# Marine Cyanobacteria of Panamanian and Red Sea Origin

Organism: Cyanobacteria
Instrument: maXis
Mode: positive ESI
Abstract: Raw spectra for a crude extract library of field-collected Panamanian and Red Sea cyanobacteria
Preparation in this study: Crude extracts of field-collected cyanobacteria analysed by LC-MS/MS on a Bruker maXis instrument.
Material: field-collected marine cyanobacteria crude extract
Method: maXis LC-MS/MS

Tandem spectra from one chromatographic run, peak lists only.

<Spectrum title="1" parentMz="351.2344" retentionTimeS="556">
<peaks>
  <peak mz="105.0701" intensity="601"/>
  <peak mz="130.9977" intensity="380"/>
  <peak mz="144.9922" intensity="497"/>
  <peak mz="154.9985" intensity="432"/>
  <peak mz="171.0017" intensity="629"/>
  <peak mz="185.0141" intensity="605"/>
  <peak mz="189.0060" intensity="401"/>
  <peak mz="311.1542" intensity="670"/>
  <peak mz="327.1587" intensity="605"/>
  <peak mz="329.1584" intensity="497"/>
  <peak mz="331.1584" intensity="390"/>
  <peak mz="349.2130" intensity="836"/>
  <peak mz="349.2620" intensity="656"/>
  <peak mz="351.2292" intensity="10000"/>
</peaks>
</Spectrum>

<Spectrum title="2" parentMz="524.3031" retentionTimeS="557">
<peaks>
  <peak mz="159.1192" intensity="820"/>
  <peak mz="199.1121" intensity="904"/>
  <peak mz="273.1478" intensity="1057"/>
  <peak mz="283.1668" intensity="793"/>
  <peak mz="293.1384" intensity="946"/>
  <peak mz="294.1780" intensity="612"/>
  <peak mz="311.1880" intensity="2656"/>
  <peak mz="405.2570" intensity="932"/>
  <peak mz="451.2646" intensity="848"/>
  <peak mz="481.3225" intensity="904"/>
  <peak mz="521.3070" intensity="1433"/>
  <peak mz="522.2519" intensity="1418"/>
  <peak mz="522.3099" intensity="765"/>
  <peak mz="524.2997" intensity="10000"/>
</peaks>
</Spectrum>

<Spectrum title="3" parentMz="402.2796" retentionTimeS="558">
<peaks>
  <peak mz="105.0686" intensity="659"/>
  <peak mz="127.1112" intensity="1525"/>
  <peak mz="141.0600" intensity="827"/>
  <peak mz="149.0245" intensity="710"/>
  <peak mz="157.1048" intensity="762"/>
  <peak mz="161.1455" intensity="659"/>
  <peak mz="219.2144" intensity="775"/>
  <peak mz="311.1909" intensity="1848"/>
  <peak mz="313.1931" intensity="659"/>
  <peak mz="345.9894" intensity="827"/>
  <peak mz="365.3046" intensity="982"/>
  <peak mz="366.3138" intensity="1021"/>
  <peak mz="400.2864" intensity="969"/>
  <peak mz="402.2755" intensity="10000"/>
</peaks>
</Spectrum>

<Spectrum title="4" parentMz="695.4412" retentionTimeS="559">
<peaks>
  <peak mz="202.1124" intensity="363"/>
  <peak mz="255.2368" intensity="478"/>
  <peak mz="293.1761" intensity="438"/>
  <peak mz="351.2117" intensity="668"/>
  <peak mz="352.4370" intensity="369"/>
  <peak mz="367.1947" intensity="10000"/>
  <peak mz="368.1967" intensity="3035"/>
  <peak mz="369.2034" intensity="1135"/>
  <peak mz="370.2147" intensity="645"/>
  <peak mz="373.2136" intensity="369"/>
  <peak mz="379.1741" intensity="495"/>
  <peak mz="385.2083" intensity="501"/>
  <peak mz="417.2871" intensity="369"/>
  <peak mz="693.3897" intensity="570"/>
</peaks>
</Spectrum>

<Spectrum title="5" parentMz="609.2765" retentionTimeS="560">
<peaks>
  <peak mz="304.2686" intensity="831"/>
  <peak mz="311.1584" intensity="1010"/>
  <peak mz="325.2772" intensity="925"/>
  <peak mz="351.2145" intensity="1041"/>
  <peak mz="359.1732" intensity="1493"/>
  <peak mz="474.2290" intensity="936"/>
  <peak mz="531.2397" intensity="1020"/>
  <peak mz="549.2419" intensity="841"/>
  <peak mz="550.2571" intensity="1661"/>
  <peak mz="559.2354" intensity="1577"/>
  <peak mz="591.2572" intensity="999"/>
  <peak mz="606.3546" intensity="1230"/>
  <peak mz="607.3573" intensity="1840"/>
  <peak mz="609.2707" intensity="10000"/>
</peaks>
</Spectrum>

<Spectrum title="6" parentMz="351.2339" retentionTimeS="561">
<peaks>
  <peak mz="105.0709" intensity="449"/>
  <peak mz="130.9993" intensity="409"/>
  <peak mz="135.1161" intensity="389"/>
  <peak mz="170.9980" intensity="476"/>
  <peak mz="184.9806" intensity="523"/>
  <peak mz="189.0030" intensity="429"/>
  <peak mz="233.0028" intensity="409"/>
  <peak mz="311.1560" intensity="543"/>
  <peak mz="331.1556" intensity="590"/>
  <peak mz="349.1788" intensity="436"/>
  <peak mz="349.2074" intensity="710"/>
  <peak mz="349.2379" intensity="443"/>
  <peak mz="349.6922" intensity="436"/>
  <peak mz="351.2298" intensity="10000"/>
</peaks>
</Spectrum>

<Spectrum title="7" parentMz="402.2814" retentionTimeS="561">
<peaks>
  <peak mz="109.0636" intensity="745"/>
  <peak mz="141.0546" intensity="1014"/>
  <peak mz="181.0525" intensity="855"/>
  <peak mz="199.0556" intensity="407"/>
  <peak mz="255.1195" intensity="587"/>
  <peak mz="261.2021" intensity="437"/>
  <peak mz="311.1861" intensity="1163"/>
  <peak mz="312.1825" intensity="507"/>
  <peak mz="363.1672" intensity="606"/>
  <peak mz="365.3048" intensity="884"/>
  <peak mz="387.2920" intensity="636"/>
  <peak mz="399.3307" intensity="835"/>
  <peak mz="400.3240" intensity="925"/>
  <peak mz="402.2778" intensity="10000"/>
</peaks>
</Spectrum>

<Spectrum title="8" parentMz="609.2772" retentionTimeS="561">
<peaks>
  <peak mz="121.0997" intensity="513"/>
  <peak mz="476.2302" intensity="667"/>
  <peak mz="486.2148" intensity="749"/>
  <peak mz="503.2439" intensity="1002"/>
  <peak mz="515.2452" intensity="714"/>
  <peak mz="522.2497" intensity="914"/>
  <peak mz="531.2346" intensity="1038"/>
  <peak mz="549.2456" intensity="790"/>
  <peak mz="550.2574" intensity="1126"/>
  <peak mz="551.2628" intensity="767"/>
  <peak mz="559.2371" intensity="1433"/>
  <peak mz="591.2618" intensity="1250"/>
  <peak mz="592.2862" intensity="560"/>
  <peak mz="609.2711" intensity="10000"/>
</peaks>
</Spectrum>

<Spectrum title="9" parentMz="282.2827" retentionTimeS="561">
<peaks>
  <peak mz="149.1315" intensity="1047"/>
  <peak mz="153.1293" intensity="882"/>
  <peak mz="163.1455" intensity="1069"/>
  <peak mz="165.1610" intensity="1025"/>
  <peak mz="173.1330" intensity="651"/>
  <peak mz="181.1967" intensity="904"/>
  <peak mz="184.1767" intensity="882"/>
  <peak mz="240.2669" intensity="893"/>
  <peak mz="243.2308" intensity="1169"/>
  <peak mz="247.2423" intensity="2018"/>
  <peak mz="261.2435" intensity="1003"/>
  <peak mz="265.2562" intensity="3474"/>
  <peak mz="266.2572" intensity="959"/>
  <peak mz="282.2812" intensity="10000"/>
</peaks>
</Spectrum>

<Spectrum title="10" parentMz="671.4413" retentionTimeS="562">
<peaks>
  <peak mz="272.1536" intensity="1121"/>
  <peak mz="339.1989" intensity="922"/>
  <peak mz="343.1966" intensity="2827"/>
  <peak mz="343.9146" intensity="884"/>
  <peak mz="344.2097" intensity="922"/>
  <peak mz="361.2069" intensity="909"/>
  <peak mz="367.1971" intensity="10000"/>
  <peak mz="368.2001" intensity="4109"/>
  <peak mz="502.2400" intensity="1569"/>
  <peak mz="599.3663" intensity="884"/>
  <peak mz="614.3657" intensity="1108"/>
  <peak mz="618.3574" intensity="884"/>
  <peak mz="668.4077" intensity="884"/>
  <peak mz="669.4901" intensity="984"/>
</peaks>
</Spectrum>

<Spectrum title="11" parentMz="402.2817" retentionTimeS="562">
<peaks>
  <peak mz="123.1170" intensity="820"/>
  <peak mz="134.0935" intensity="1146"/>
  <peak mz="167.0763" intensity="834"/>
  <peak mz="175.1114" intensity="863"/>
  <peak mz="217.1173" intensity="877"/>
  <peak mz="236.0939" intensity="948"/>
  <peak mz="239.1043" intensity="948"/>
  <peak mz="271.1757" intensity="707"/>
  <peak mz="311.1790" intensity="1146"/>
  <peak mz="344.2450" intensity="580"/>
  <peak mz="365.2997" intensity="877"/>
  <peak mz="400.2429" intensity="1514"/>
  <peak mz="400.3308" intensity="1245"/>
  <peak mz="402.2762" intensity="10000"/>
</peaks>
</Spectrum>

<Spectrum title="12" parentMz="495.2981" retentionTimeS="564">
<peaks>
  <peak mz="105.0693" intensity="506"/>
  <peak mz="137.0506" intensity="685"/>
  <peak mz="139.0778" intensity="590"/>
  <peak mz="167.0702" intensity="790"/>
  <peak mz="183.0624" intensity="1517"/>
  <peak mz="185.0807" intensity="1686"/>
  <peak mz="237.2182" intensity="685"/>
  <peak mz="381.2328" intensity="653"/>
  <peak mz="387.2011" intensity="643"/>
  <peak mz="435.2633" intensity="769"/>
  <peak mz="493.2776" intensity="5742"/>
  <peak mz="493.3422" intensity="811"/>
  <peak mz="493.3932" intensity="980"/>
  <peak mz="495.2933" intensity="10000"/>
</peaks>
</Spectrum>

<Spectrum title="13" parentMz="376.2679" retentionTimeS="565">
<peaks>
  <peak mz="96.9172" intensity="452"/>
  <peak mz="105.0697" intensity="1364"/>
  <peak mz="119.0857" intensity="537"/>
  <peak mz="122.0987" intensity="614"/>
  <peak mz="131.0852" intensity="1511"/>
  <peak mz="132.0892" intensity="600"/>
  <peak mz="173.1324" intensity="5586"/>
  <peak mz="174.1348" intensity="1709"/>
  <peak mz="185.1343" intensity="1455"/>
  <peak mz="259.2031" intensity="410"/>
  <peak mz="260.2038" intensity="452"/>
  <peak mz="374.2466" intensity="635"/>
  <peak mz="374.2801" intensity="537"/>
  <peak mz="376.2637" intensity="10000"/>
</peaks>
</Spectrum>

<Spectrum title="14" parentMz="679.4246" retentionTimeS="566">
<peaks>
  <peak mz="156.1133" intensity="558"/>
  <peak mz="157.1038" intensity="622"/>
  <peak mz="304.2578" intensity="622"/>
  <peak mz="305.2767" intensity="594"/>
  <peak mz="344.1778" intensity="612"/>
  <peak mz="351.2266" intensity="603"/>
  <peak mz="353.2652" intensity="750"/>
  <peak mz="371.2294" intensity="750"/>
  <peak mz="373.2083" intensity="914"/>
  <peak mz="398.2454" intensity="1188"/>
  <peak mz="416.2631" intensity="640"/>
  <peak mz="599.3802" intensity="612"/>
  <peak mz="676.4116" intensity="603"/>
  <peak mz="679.4176" intensity="10000"/>
</peaks>
</Spectrum>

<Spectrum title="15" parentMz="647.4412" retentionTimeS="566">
<peaks>
  <peak mz="121.1017" intensity="556"/>
  <peak mz="157.0590" intensity="424"/>
  <peak mz="261.3278" intensity="424"/>
  <peak mz="327.2229" intensity="702"/>
  <peak mz="343.1948" intensity="10000"/>
  <peak mz="344.1993" intensity="2556"/>
  <peak mz="361.2049" intensity="3418"/>
  <peak mz="385.2745" intensity="417"/>
  <peak mz="436.1760" intensity="417"/>
  <peak mz="485.3458" intensity="396"/>
  <peak mz="485.4589" intensity="500"/>
  <peak mz="641.2142" intensity="417"/>
  <peak mz="644.3419" intensity="660"/>
  <peak mz="647.4399" intensity="521"/>
</peaks>
</Spectrum>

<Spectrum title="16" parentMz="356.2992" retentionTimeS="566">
<peaks>
  <peak mz="105.0698" intensity="3569"/>
  <peak mz="106.0706" intensity="771"/>
  <peak mz="122.0963" intensity="2418"/>
  <peak mz="123.0928" intensity="854"/>
  <peak mz="125.0934" intensity="751"/>
  <peak mz="148.0742" intensity="833"/>
  <peak mz="161.1369" intensity="1070"/>
  <peak mz="165.1233" intensity="792"/>
  <peak mz="204.1393" intensity="833"/>
  <peak mz="217.1949" intensity="1173"/>
  <peak mz="232.1677" intensity="895"/>
  <peak mz="338.3420" intensity="1039"/>
  <peak mz="354.3187" intensity="720"/>
  <peak mz="356.2948" intensity="10000"/>
</peaks>
</Spectrum>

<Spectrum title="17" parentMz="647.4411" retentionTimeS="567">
<peaks>
  <peak mz="287.1280" intensity="353"/>
  <peak mz="305.2353" intensity="359"/>
  <peak mz="329.4065" intensity="384"/>
  <peak mz="343.1935" intensity="10000"/>
  <peak mz="344.1964" intensity="2334"/>
  <peak mz="347.1813" intensity="334"/>
  <peak mz="361.2052" intensity="3213"/>
  <peak mz="362.2074" intensity="675"/>
  <peak mz="363.2201" intensity="390"/>
  <peak mz="367.2920" intensity="539"/>
  <peak mz="368.2960" intensity="347"/>
  <peak mz="485.4560" intensity="390"/>
  <peak mz="645.3641" intensity="316"/>
  <peak mz="647.4326" intensity="699"/>
</peaks>
</Spectrum>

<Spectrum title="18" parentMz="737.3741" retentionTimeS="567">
<peaks>
  <peak mz="327.2257" intensity="688"/>
  <peak mz="343.1909" intensity="842"/>
  <peak mz="349.2098" intensity="770"/>
  <peak mz="362.2672" intensity="914"/>
  <peak mz="364.1569" intensity="667"/>
  <peak mz="396.1973" intensity="1160"/>
  <peak mz="429.2784" intensity="698"/>
  <peak mz="461.2601" intensity="986"/>
  <peak mz="535.2885" intensity="6665"/>
  <peak mz="536.2925" intensity="2393"/>
  <peak mz="537.2870" intensity="2433"/>
  <peak mz="538.2902" intensity="1674"/>
  <peak mz="735.4691" intensity="1099"/>
  <peak mz="737.3641" intensity="10000"/>
</peaks>
</Spectrum>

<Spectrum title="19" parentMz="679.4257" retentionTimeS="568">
<peaks>
  <peak mz="276.1710" intensity="326"/>
  <peak mz="314.1705" intensity="483"/>
  <peak mz="314.2128" intensity="422"/>
  <peak mz="349.2065" intensity="361"/>
  <peak mz="361.1990" intensity="331"/>
  <peak mz="370.1819" intensity="448"/>
  <peak mz="372.6695" intensity="341"/>
  <peak mz="399.2500" intensity="590"/>
  <peak mz="401.2227" intensity="407"/>
  <peak mz="426.2491" intensity="778"/>
  <peak mz="427.2510" intensity="356"/>
  <peak mz="677.4102" intensity="326"/>
  <peak mz="677.4838" intensity="346"/>
  <peak mz="679.4177" intensity="10000"/>
</peaks>
</Spectrum>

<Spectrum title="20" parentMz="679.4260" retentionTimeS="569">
<peaks>
  <peak mz="335.2177" intensity="110"/>
  <peak mz="337.1685" intensity="111"/>
  <peak mz="350.2112" intensity="219"/>
  <peak mz="353.2636" intensity="107"/>
  <peak mz="360.2314" intensity="119"/>
  <peak mz="373.2060" intensity="119"/>
  <peak mz="374.2101" intensity="113"/>
  <peak mz="379.2479" intensity="216"/>
  <peak mz="401.2243" intensity="227"/>
  <peak mz="402.2457" intensity="120"/>
  <peak mz="486.2707" intensity="126"/>
  <peak mz="677.3886" intensity="123"/>
  <peak mz="677.4418" intensity="179"/>
  <peak mz="679.4172" intensity="10000"/>
</peaks>
</Spectrum>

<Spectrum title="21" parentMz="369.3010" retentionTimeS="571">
<peaks>
  <peak mz="105.0683" intensity="2294"/>
  <peak mz="122.1040" intensity="4425"/>
  <peak mz="123.0420" intensity="4370"/>
  <peak mz="137.1393" intensity="3714"/>
  <peak mz="147.0082" intensity="2785"/>
  <peak mz="148.1273" intensity="3332"/>
  <peak mz="268.2567" intensity="2294"/>
  <peak mz="321.1654" intensity="2841"/>
  <peak mz="327.2137" intensity="2185"/>
  <peak mz="328.2434" intensity="3496"/>
  <peak mz="353.3116" intensity="2076"/>
  <peak mz="367.1704" intensity="10000"/>
  <peak mz="367.2483" intensity="3496"/>
  <peak mz="367.2807" intensity="8137"/>
</peaks>
</Spectrum>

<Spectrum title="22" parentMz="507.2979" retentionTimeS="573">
<peaks>
  <peak mz="107.0858" intensity="779"/>
  <peak mz="133.0625" intensity="1273"/>
  <peak mz="135.1161" intensity="870"/>
  <peak mz="151.0764" intensity="1117"/>
  <peak mz="179.0674" intensity="1675"/>
  <peak mz="180.1104" intensity="909"/>
  <peak mz="197.0840" intensity="1377"/>
  <peak mz="335.1501" intensity="818"/>
  <peak mz="353.2155" intensity="766"/>
  <peak mz="475.4039" intensity="948"/>
  <peak mz="505.3270" intensity="1026"/>
  <peak mz="505.3820" intensity="1130"/>
  <peak mz="505.4172" intensity="1571"/>
  <peak mz="507.2914" intensity="10000"/>
</peaks>
</Spectrum>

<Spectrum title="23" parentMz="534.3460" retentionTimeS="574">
<peaks>
  <peak mz="153.1704" intensity="631"/>
  <peak mz="222.1046" intensity="460"/>
  <peak mz="244.2150" intensity="706"/>
  <peak mz="263.2411" intensity="577"/>
  <peak mz="283.2545" intensity="545"/>
  <peak mz="307.1882" intensity="545"/>
  <peak mz="422.2225" intensity="1647"/>
  <peak mz="423.2189" intensity="695"/>
  <peak mz="478.2813" intensity="770"/>
  <peak mz="491.3691" intensity="524"/>
  <peak mz="531.3287" intensity="856"/>
  <peak mz="534.3397" intensity="10000"/>
</peaks>
</Spectrum>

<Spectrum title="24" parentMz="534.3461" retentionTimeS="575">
<peaks>
  <peak mz="95.0822" intensity="495"/>
  <peak mz="149.1345" intensity="570"/>
  <peak mz="151.1158" intensity="602"/>
  <peak mz="167.1417" intensity="538"/>
  <peak mz="189.1708" intensity="688"/>
  <peak mz="225.1107" intensity="677"/>
  <peak mz="347.1649" intensity="613"/>
  <peak mz="377.6963" intensity="699"/>
  <peak mz="422.2173" intensity="1957"/>
  <peak mz="423.2148" intensity="936"/>
  <peak mz="497.3569" intensity="581"/>
  <peak mz="531.2969" intensity="688"/>
  <peak mz="532.3292" intensity="753"/>
  <peak mz="534.3389" intensity="10000"/>
</peaks>
</Spectrum>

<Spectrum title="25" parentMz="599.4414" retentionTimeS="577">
<peaks>
  <peak mz="267.1227" intensity="1058"/>
  <peak mz="279.0883" intensity="798"/>
  <peak mz="319.1925" intensity="4402"/>
  <peak mz="320.1953" intensity="2627"/>
  <peak mz="323.1784" intensity="1105"/>
  <peak mz="328.6774" intensity="613"/>
  <peak mz="337.2039" intensity="10000"/>
  <peak mz="338.2127" intensity="1978"/>
  <peak mz="340.1991" intensity="641"/>
  <peak mz="415.1771" intensity="678"/>
  <peak mz="425.3015" intensity="585"/>
  <peak mz="489.2487" intensity="659"/>
  <peak mz="498.2062" intensity="734"/>
  <peak mz="527.3046" intensity="1282"/>
</peaks>
</Spectrum>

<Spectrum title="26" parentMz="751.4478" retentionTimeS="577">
<peaks>
  <peak mz="149.1310" intensity="5000"/>
  <peak mz="219.1749" intensity="5762"/>
  <peak mz="223.0416" intensity="5083"/>
  <peak mz="277.0803" intensity="5252"/>
  <peak mz="325.2294" intensity="6695"/>
  <peak mz="357.2934" intensity="5676"/>
  <peak mz="398.3032" intensity="5252"/>
  <peak mz="420.2213" intensity="5338"/>
  <peak mz="421.2576" intensity="10000"/>
  <peak mz="431.7016" intensity="5338"/>
  <peak mz="473.2518" intensity="6524"/>
  <peak mz="657.2744" intensity="6100"/>
  <peak mz="663.4259" intensity="6438"/>
  <peak mz="749.4350" intensity="7629"/>
</peaks>
</Spectrum>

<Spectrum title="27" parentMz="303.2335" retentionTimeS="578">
<peaks>
  <peak mz="133.0433" intensity="833"/>
  <peak mz="133.1019" intensity="643"/>
  <peak mz="149.1353" intensity="1024"/>
  <peak mz="161.1275" intensity="585"/>
  <peak mz="163.1500" intensity="1331"/>
  <peak mz="175.1456" intensity="585"/>
  <peak mz="203.1769" intensity="848"/>
  <peak mz="221.1544" intensity="994"/>
  <peak mz="245.2196" intensity="760"/>
  <peak mz="249.1890" intensity="658"/>
  <peak mz="259.2436" intensity="1213"/>
  <peak mz="283.1765" intensity="906"/>
  <peak mz="301.1495" intensity="1228"/>
  <peak mz="303.2307" intensity="10000"/>
</peaks>
</Spectrum>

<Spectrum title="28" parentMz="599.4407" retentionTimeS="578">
<peaks>
  <peak mz="161.0870" intensity="503"/>
  <peak mz="163.1131" intensity="534"/>
  <peak mz="209.1248" intensity="729"/>
  <peak mz="215.1409" intensity="1099"/>
  <peak mz="240.1018" intensity="647"/>
  <peak mz="255.0771" intensity="760"/>
  <peak mz="319.1966" intensity="5513"/>
  <peak mz="320.2011" intensity="1592"/>
  <peak mz="323.1870" intensity="842"/>
  <peak mz="337.2048" intensity="10000"/>
  <peak mz="338.2122" intensity="2249"/>
  <peak mz="355.2164" intensity="955"/>
  <peak mz="530.7626" intensity="606"/>
  <peak mz="597.3425" intensity="790"/>
</peaks>
</Spectrum>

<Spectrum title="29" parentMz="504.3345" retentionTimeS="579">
<peaks>
  <peak mz="133.0626" intensity="1469"/>
  <peak mz="150.1275" intensity="1093"/>
  <peak mz="151.0750" intensity="3621"/>
  <peak mz="179.0691" intensity="5581"/>
  <peak mz="181.1171" intensity="1420"/>
  <peak mz="197.0810" intensity="4910"/>
  <peak mz="223.1462" intensity="1207"/>
  <peak mz="313.1672" intensity="1158"/>
  <peak mz="335.1435" intensity="1077"/>
  <peak mz="425.2861" intensity="1125"/>
  <peak mz="447.2666" intensity="1909"/>
  <peak mz="501.3267" intensity="1289"/>
  <peak mz="502.3159" intensity="1599"/>
  <peak mz="504.3284" intensity="10000"/>
</peaks>
</Spectrum>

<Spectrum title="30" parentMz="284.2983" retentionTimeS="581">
<peaks>
  <peak mz="109.0967" intensity="512"/>
  <peak mz="114.0937" intensity="573"/>
  <peak mz="167.1576" intensity="440"/>
  <peak mz="228.2322" intensity="3899"/>
  <peak mz="229.1178" intensity="583"/>
  <peak mz="229.2367" intensity="1473"/>
  <peak mz="243.2274" intensity="757"/>
  <peak mz="244.2396" intensity="788"/>
  <peak mz="246.2220" intensity="911"/>
  <peak mz="263.1894" intensity="645"/>
  <peak mz="264.2452" intensity="747"/>
  <peak mz="265.2493" intensity="706"/>
  <peak mz="282.2800" intensity="1965"/>
  <peak mz="284.2950" intensity="10000"/>
</peaks>
</Spectrum>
